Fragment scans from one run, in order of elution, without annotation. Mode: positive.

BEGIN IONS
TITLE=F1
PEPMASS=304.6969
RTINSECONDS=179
89.060 638
90.072 60
102.067 94
110.070 71
111.067 70
115.006 64
124.080 130
130.089 64
133.086 999
134.090 116
135.099 60
144.074 77
154.100 78
155.098 229
159.092 62
162.022 116
164.101 75
166.093 129
177.113 379
178.111 83
188.103 107
199.123 134
212.135 97
221.138 238
243.157 78
252.153 65
252.175 78
254.136 61
265.162 65
273.857 61
274.172 61
284.053 81
285.177 119
290.137 160
296.186 284
296.685 143
END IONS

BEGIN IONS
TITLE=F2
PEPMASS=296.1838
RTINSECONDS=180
80.053 149
87.041 89
89.060 999
102.067 381
107.071 89
115.080 99
124.081 353
131.073 119
132.073 83
133.086 888
134.090 255
146.095 210
147.068 98
154.107 128
155.099 557
156.098 83
164.107 210
168.106 96
170.212 80
175.094 76
177.112 366
178.113 200
194.074 113
199.127 106
213.161 78
235.054 76
239.095 111
252.156 81
254.133 104
263.109 86
284.180 88
286.094 159
END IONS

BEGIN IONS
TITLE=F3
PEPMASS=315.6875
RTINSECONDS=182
89.059 937
106.037 482
133.085 500
144.076 392
166.085 616
171.098 455
177.107 598
181.046 384
183.071 500
188.105 714
195.055 464
196.090 544
198.141 535
210.119 722
211.048 598
219.014 357
232.132 999
232.926 357
239.153 437
251.094 553
255.126 473
261.944 437
276.152 571
283.173 410
285.167 410
293.147 633
296.961 410
299.254 437
303.014 357
306.912 428
END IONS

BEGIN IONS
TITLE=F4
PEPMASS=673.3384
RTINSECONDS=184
138.061 77
184.986 57
188.070 81
206.981 66
233.114 108
239.098 86
276.929 55
287.111 61
293.042 59
296.157 46
307.104 63
327.166 44
365.116 44
367.795 53
373.071 46
384.133 54
419.240 48
420.971 48
438.988 52
444.096 52
447.967 58
449.837 102
451.246 74
462.831 46
464.856 52
551.916 54
570.038 58
580.187 77
581.255 44
581.926 66
632.186 83
651.530 52
652.372 50
655.982 53
668.042 77
673.340 999
END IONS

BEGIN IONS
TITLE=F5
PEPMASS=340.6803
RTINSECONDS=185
89.059 382
137.056 107
147.068 314
179.125 258
185.016 202
203.082 365
213.048 275
220.928 286
221.138 236
221.279 174
229.137 191
233.974 208
244.118 202
269.138 326
284.184 253
293.072 292
294.155 208
300.865 146
307.191 196
321.353 281
340.679 999
END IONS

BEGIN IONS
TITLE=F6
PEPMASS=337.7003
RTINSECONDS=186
89.059 461
90.057 392
101.057 438
102.064 492
111.082 469
133.086 784
144.075 469
166.089 446
169.984 353
175.102 446
177.113 999
178.113 461
182.056 377
188.101 914
210.118 453
216.963 430
232.138 615
240.113 369
261.108 546
277.111 522
279.010 507
283.169 453
293.144 423
307.135 423
318.200 507
318.707 430
321.125 415
327.084 461
329.193 507
329.686 392
335.947 469
END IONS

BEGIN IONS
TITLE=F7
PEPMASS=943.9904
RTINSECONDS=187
181.049 126
206.050 167
316.999 170
320.360 179
330.226 88
337.176 100
344.118 91
419.167 161
451.115 135
455.139 108
465.031 223
507.233 88
517.081 114
572.799 88
575.218 114
582.751 129
597.902 111
604.197 179
614.784 123
619.169 91
625.934 129
628.667 79
630.967 149
631.986 155
641.144 91
703.585 108
777.427 310
790.864 91
844.985 91
872.027 117
883.665 138
905.222 94
922.027 105
926.028 82
931.328 126
943.998 999
END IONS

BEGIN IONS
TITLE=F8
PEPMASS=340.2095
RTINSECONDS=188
80.052 76
89.059 957
102.067 133
103.071 91
111.073 118
115.073 63
124.080 222
125.080 68
131.068 61
132.998 83
133.086 999
135.109 64
146.095 168
151.102 68
155.097 283
163.073 71
164.106 68
168.105 199
177.113 470
178.114 124
195.119 66
199.126 336
203.127 73
208.134 66
221.141 173
240.088 72
241.087 62
243.160 74
243.184 61
265.163 81
283.223 71
293.083 79
296.174 69
334.270 83
338.104 121
340.213 133
END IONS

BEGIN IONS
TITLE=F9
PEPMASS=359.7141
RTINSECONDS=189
82.944 94
89.061 607
102.068 103
124.084 176
131.070 89
133.087 639
134.088 216
144.077 225
166.089 248
167.093 93
177.110 437
188.104 571
189.107 172
195.123 189
197.132 97
210.115 279
221.139 132
222.141 146
228.073 90
231.145 89
232.019 93
232.130 306
243.160 111
265.164 177
276.155 89
298.172 92
311.204 98
319.219 93
329.686 142
340.711 393
341.213 153
351.200 999
351.700 565
352.197 107
END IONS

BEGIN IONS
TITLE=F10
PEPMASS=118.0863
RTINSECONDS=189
100.080 136
118.085 999
END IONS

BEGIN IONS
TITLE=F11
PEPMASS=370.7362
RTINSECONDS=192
89.059 679
90.064 60
102.068 198
124.081 74
133.086 999
134.089 120
135.115 78
137.101 69
146.095 73
150.133 62
155.103 100
164.106 72
166.085 65
168.100 66
177.111 533
178.112 122
186.126 83
197.110 78
199.124 130
207.139 64
210.110 74
211.168 124
221.136 322
232.127 81
243.155 68
250.905 64
254.203 70
265.164 130
267.172 63
310.020 64
318.200 65
353.219 118
362.220 274
362.727 171
363.221 73
369.180 70
END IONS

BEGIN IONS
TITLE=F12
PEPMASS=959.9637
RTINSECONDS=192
216.071 116
217.092 144
259.056 123
283.119 132
295.791 84
297.115 118
315.137 121
395.012 72
395.210 118
411.183 160
493.785 121
502.213 109
506.812 130
538.604 84
566.673 114
572.318 72
574.289 128
580.915 112
603.114 102
625.064 91
656.833 88
663.058 91
685.995 72
726.140 102
728.032 74
730.754 86
735.189 102
765.248 98
790.769 74
795.034 88
799.277 102
823.363 98
860.799 74
864.226 79
876.441 93
959.971 999
END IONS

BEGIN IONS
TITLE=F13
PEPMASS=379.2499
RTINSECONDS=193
89.058 515
90.061 228
102.069 204
117.092 415
131.072 187
132.133 218
133.087 764
160.137 194
164.103 190
166.087 221
168.107 214
177.112 539
179.123 194
188.104 505
199.121 259
221.139 550
227.104 239
243.151 218
254.146 232
265.158 235
296.177 235
303.104 183
309.195 190
318.192 304
340.209 197
346.156 194
362.220 999
362.257 194
362.728 508
370.735 384
371.240 242
371.747 204
373.221 584
373.716 190
374.216 228
375.189 211
END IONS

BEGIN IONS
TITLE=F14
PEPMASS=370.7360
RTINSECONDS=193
89.059 999
101.063 335
102.070 650
124.087 226
125.033 295
133.086 871
177.114 807
177.139 295
183.117 261
186.118 330
188.103 280
189.042 221
193.160 261
219.120 305
221.139 655
222.138 344
223.830 261
239.113 276
239.162 423
265.154 325
271.114 217
279.136 202
283.173 290
294.950 212
297.180 374
309.180 285
318.196 207
318.700 236
329.926 384
340.205 330
362.222 659
362.730 261
363.238 285
369.179 236
END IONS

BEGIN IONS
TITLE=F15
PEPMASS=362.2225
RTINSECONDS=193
80.051 290
87.041 243
89.059 999
95.085 174
102.067 290
124.075 264
131.068 170
133.053 203
133.087 677
134.002 159
134.085 293
151.097 203
155.096 250
160.978 232
164.108 293
167.217 192
168.110 235
177.111 789
181.047 163
190.112 282
191.922 203
196.142 156
199.129 214
221.138 232
265.038 156
283.159 148
286.100 203
287.053 195
305.087 141
320.712 166
322.152 300
322.823 192
327.209 141
338.905 152
345.180 159
349.270 268
END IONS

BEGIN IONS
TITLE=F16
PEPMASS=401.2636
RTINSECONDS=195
89.060 626
124.086 143
133.086 999
144.074 143
155.100 143
164.108 125
166.096 149
167.065 129
168.128 125
175.099 172
177.112 274
178.111 141
188.108 129
195.119 139
210.117 145
221.134 289
230.142 147
232.135 279
243.151 137
254.136 266
276.163 127
321.267 133
327.198 135
329.688 149
340.202 166
357.998 131
362.731 133
363.211 133
372.729 147
381.690 151
384.231 516
385.244 137
393.256 131
393.465 127
395.224 231
399.195 180
END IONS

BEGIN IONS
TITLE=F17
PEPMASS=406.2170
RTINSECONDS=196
87.041 182
89.060 447
133.086 276
149.095 255
166.091 255
175.120 192
178.111 164
188.100 196
197.109 178
204.177 245
210.122 182
211.097 154
232.131 182
232.153 217
246.098 154
265.157 203
268.167 161
283.190 178
308.094 230
324.099 224
326.961 185
332.190 154
347.155 154
348.928 178
351.189 182
379.134 220
395.230 381
395.726 255
403.694 251
404.203 269
406.220 999
END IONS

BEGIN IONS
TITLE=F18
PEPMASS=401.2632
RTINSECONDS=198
89.062 263
90.061 204
132.989 232
133.092 295
155.081 313
155.103 331
173.072 213
177.120 173
182.067 241
217.048 177
232.125 309
234.068 250
243.153 999
254.139 359
257.114 236
258.094 386
276.145 50
285.140 209
309.190 223
313.142 159
328.184 177
335.033 168
338.960 141
353.221 177
358.852 218
362.219 168
365.104 250
366.857 200
375.116 154
384.237 263
394.862 104
399.194 191
END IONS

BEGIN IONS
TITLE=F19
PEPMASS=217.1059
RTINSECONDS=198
107.963 327
173.954 308
177.067 289
177.091 339
180.947 302
181.113 377
189.132 276
193.924 358
194.966 390
195.083 415
212.891 38
217.107 999
END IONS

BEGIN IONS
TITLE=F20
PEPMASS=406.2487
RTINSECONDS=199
87.041 375
89.061 751
95.083 322
102.068 409
113.060 349
125.093 543
133.088 758
146.107 469
155.095 429
164.106 436
175.102 369
175.871 288
177.111 999
179.070 396
186.118 449
195.097 282
199.125 496
203.042 349
221.144 235
242.200 255
243.150 416
245.138 409
251.945 463
279.156 422
288.067 268
302.146 302
303.121 322
330.996 302
335.226 416
349.051 389
354.902 208
371.226 201
385.064 456
388.258 329
389.190 355
389.304 315
END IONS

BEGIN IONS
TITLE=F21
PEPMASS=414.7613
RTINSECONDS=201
108.859 274
123.089 230
127.077 72
142.848 27
155.098 234
158.036 216
166.093 266
168.915 185
177.112 500
183.103 252
188.100 266
199.124 95
205.132 333
221.140 189
232.786 103
233.079 999
233.153 252
234.083 180
235.100 189
243.156 234
251.062 252
265.164 252
267.158 130
284.895 198
306.856 194
311.189 140
349.188 342
353.136 162
353.219 220
368.153 216
369.328 207
379.250 185
END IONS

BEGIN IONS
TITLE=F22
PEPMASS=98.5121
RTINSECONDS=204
79.016 999
87.001 780
END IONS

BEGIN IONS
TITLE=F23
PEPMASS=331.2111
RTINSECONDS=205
82.942 176
107.093 110
109.067 184
123.076 147
131.084 116
141.126 266
148.079 37
149.057 166
149.131 131
151.111 168
163.887 134
168.887 150
169.121 271
221.211 50
221.925 63
229.077 82
234.902 76
253.712 68
254.092 92
266.827 108
268.167 108
274.055 124
282.895 89
290.055 79
291.068 105
306.112 118
311.046 105
313.107 84
316.156 174
329.202 97
331.210 999
END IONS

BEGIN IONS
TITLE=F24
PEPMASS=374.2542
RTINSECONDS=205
85.028 147
100.079 172
107.098 125
145.047 145
153.129 81
162.022 118
167.145 265
169.150 142
171.140 285
178.971 88
189.972 96
199.180 206
201.061 98
203.139 108
205.927 37
219.182 140
237.052 106
256.092 91
260.931 123
263.032 133
281.099 160
285.180 108
286.171 29
291.092 91
294.057 130
297.171 135
298.168 128
315.133 56
336.301 110
345.132 96
356.244 135
359.207 128
371.149 118
374.254 999
END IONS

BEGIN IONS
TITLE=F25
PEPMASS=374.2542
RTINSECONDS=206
93.074 73
99.080 75
115.117 68
127.118 75
135.115 103
136.115 69
136.143 96
142.936 74
144.098 61
146.050 61
149.060 96
149.128 65
153.055 79
153.129 55
167.146 71
171.133 228
172.137 65
179.064 74
204.123 61
205.092 55
219.073 68
259.139 55
262.072 56
271.131 54
272.084 79
276.006 86
276.182 60
284.120 60
297.167 135
315.168 76
317.271 86
321.029 63
326.164 56
336.060 66
355.179 60
374.256 999
END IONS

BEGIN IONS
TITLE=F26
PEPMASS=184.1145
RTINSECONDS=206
77.004 331
113.964 367
117.980 260
119.088 408
125.077 278
127.091 390
130.965 266
143.991 136
150.160 83
156.137 502
157.145 378
159.973 384
160.968 331
161.100 916
161.948 195
162.005 367
163.113 254
165.095 301
169.088 230
177.981 307
179.123 290
179.213 130
181.126 201
184.115 999
END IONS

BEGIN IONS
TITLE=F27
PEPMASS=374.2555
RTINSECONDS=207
82.027 97
97.064 124
105.087 134
111.113 112
112.975 69
113.041 130
129.102 112
145.052 106
162.113 106
171.134 211
172.163 146
179.043 87
187.011 89
193.183 102
195.100 71
199.076 95
199.166 132
203.037 77
221.087 83
245.132 83
249.119 99
251.163 81
255.123 99
278.191 106
278.831 81
286.709 99
297.168 116
298.117 83
301.100 138
318.927 69
338.261 95
344.361 71
347.930 81
355.078 85
367.139 89
374.254 999
END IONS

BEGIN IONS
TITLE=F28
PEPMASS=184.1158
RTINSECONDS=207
79.021 115
90.942 178
91.946 199
95.015 335
97.971 125
98.981 288
100.044 282
113.963 419
114.096 277
118.043 204
125.044 371
141.954 241
143.089 330
143.996 267
144.094 183
152.891 241
155.111 120
156.139 549
157.145 272
159.012 261
159.968 256
160.913 188
161.099 910
161.127 366
161.971 419
162.007 293
162.098 277
163.113 565
180.019 267
180.111 366
184.116 999
END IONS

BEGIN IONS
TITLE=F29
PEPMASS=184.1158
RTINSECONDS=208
77.006 298
82.944 190
88.932 168
97.967 272
111.048 198
121.103 250
124.037 164
139.112 250
139.979 220
141.955 153
143.960 194
143.996 399
153.957 168
155.929 201
156.138 649
157.140 175
159.968 503
160.984 205
161.100 362
161.971 119
162.004 171
162.097 82
163.112 209
163.137 157
167.011 175
177.977 186
179.107 175
180.018 261
180.921 63
184.115 999
END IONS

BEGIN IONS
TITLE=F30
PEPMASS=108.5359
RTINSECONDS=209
87.003 224
98.512 999
100.078 282
END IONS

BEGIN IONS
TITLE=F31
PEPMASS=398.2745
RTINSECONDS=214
85.061 171
103.074 404
117.092 260
127.996 179
129.088 272
133.085 225
144.098 272
147.106 167
173.115 420
175.099 175
188.130 128
191.125 128
213.069 187
217.141 175
235.192 210
249.101 159
261.162 140
277.117 124
277.151 105
282.975 128
295.101 120
306.721 237
337.158 163
337.965 47
339.931 128
351.279 233
361.248 105
381.252 159
381.275 179
396.135 198
396.242 198
396.341 202
398.277 999
END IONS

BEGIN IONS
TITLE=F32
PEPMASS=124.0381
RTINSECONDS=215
88.018 128
91.025 536
107.065 384
124.038 999
END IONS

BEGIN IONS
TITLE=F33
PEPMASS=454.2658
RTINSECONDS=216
89.056 210
97.062 174
117.092 210
127.075 138
137.054 239
155.074 699
156.072 267
164.001 198
168.035 222
168.079 150
173.072 239
177.843 125
195.033 239
205.087 267
217.109 178
251.122 226
261.130 190
279.934 178
294.835 198
323.016 142
349.185 214
350.713 150
358.985 121
361.116 222
376.885 158
389.866 121
393.206 129
394.854 243
395.099 259
433.838 251
437.234 356
438.232 202
446.853 174
446.920 214
452.261 214
454.265 999
END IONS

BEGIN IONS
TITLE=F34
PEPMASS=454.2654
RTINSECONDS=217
98.975 232
111.042 265
112.046 280
133.083 236
134.094 251
156.071 193
169.088 236
173.079 357
193.001 265
217.106 236
218.115 280
245.143 246
250.052 246
261.133 410
262.133 232
279.160 193
279.984 198
283.190 328
286.040 280
305.170 270
306.161 323
307.167 227
309.177 265
317.839 309
362.015 193
374.897 183
375.216 179
407.030 381
417.071 208
419.159 241
423.238 246
437.238 492
439.054 246
451.272 304
452.229 232
454.267 999
END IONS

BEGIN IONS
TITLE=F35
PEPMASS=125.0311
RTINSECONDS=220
84.959 999
98.066 666
125.031 466
END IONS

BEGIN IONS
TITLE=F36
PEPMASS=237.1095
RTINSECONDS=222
115.998 569
159.004 891
165.070 999
177.043 630
177.075 815
179.061 553
194.977 753
END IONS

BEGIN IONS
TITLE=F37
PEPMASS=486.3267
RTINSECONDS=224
85.063 150
103.074 367
117.088 138
127.073 98
129.089 112
133.094 164
147.106 140
157.123 154
165.111 133
173.115 138
175.110 157
202.114 117
216.056 152
223.060 150
248.141 168
261.165 101
266.123 108
266.198 159
316.921 108
335.121 94
340.158 152
350.880 136
366.100 117
366.975 136
382.090 152
385.958 91
390.800 98
393.240 201
430.953 89
437.248 166
442.163 117
443.156 129
469.311 133
469.393 108
483.726 101
486.326 999
END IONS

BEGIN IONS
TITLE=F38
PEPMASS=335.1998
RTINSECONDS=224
116.017 257
144.017 265
157.163 265
162.021 999
162.850 50
163.029 220
164.090 145
167.119 182
173.153 145
189.121 149
201.090 54
214.164 116
214.918 182
216.150 224
218.864 112
221.043 170
234.278 261
234.935 120
250.943 290
256.824 236
259.075 245
278.821 191
278.930 79
279.156 232
279.818 170
283.109 228
295.063 257
318.170 381
319.190 211
333.108 149
333.224 153
END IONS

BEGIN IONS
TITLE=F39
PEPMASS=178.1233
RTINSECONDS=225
88.022 244
118.079 181
121.088 181
130.048 47
146.966 177
149.987 201
150.014 216
153.972 189
160.009 201
161.089 169
178.125 999
END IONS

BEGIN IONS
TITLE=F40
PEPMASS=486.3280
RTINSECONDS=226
87.044 194
99.988 273
103.071 220
129.090 338
133.087 160
141.093 198
147.099 213
177.114 148
180.138 228
186.107 99
191.130 201
192.143 232
216.041 114
219.129 182
243.014 201
256.913 167
259.991 167
263.851 140
271.091 160
278.947 140
287.080 140
323.216 179
324.865 137
354.928 224
366.260 129
370.131 160
390.159 122
393.256 167
409.379 171
413.031 194
421.224 144
426.700 224
443.928 140
451.052 129
452.843 175
486.327 999
END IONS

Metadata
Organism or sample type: Homo sapiens
Instrument: maXis
Treatment: common beauty products applied
Clinical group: healthy
Method: C18 positive ESI, maXis Q-TOF
Material: skin swab, Armpit
Time: week 6
Title: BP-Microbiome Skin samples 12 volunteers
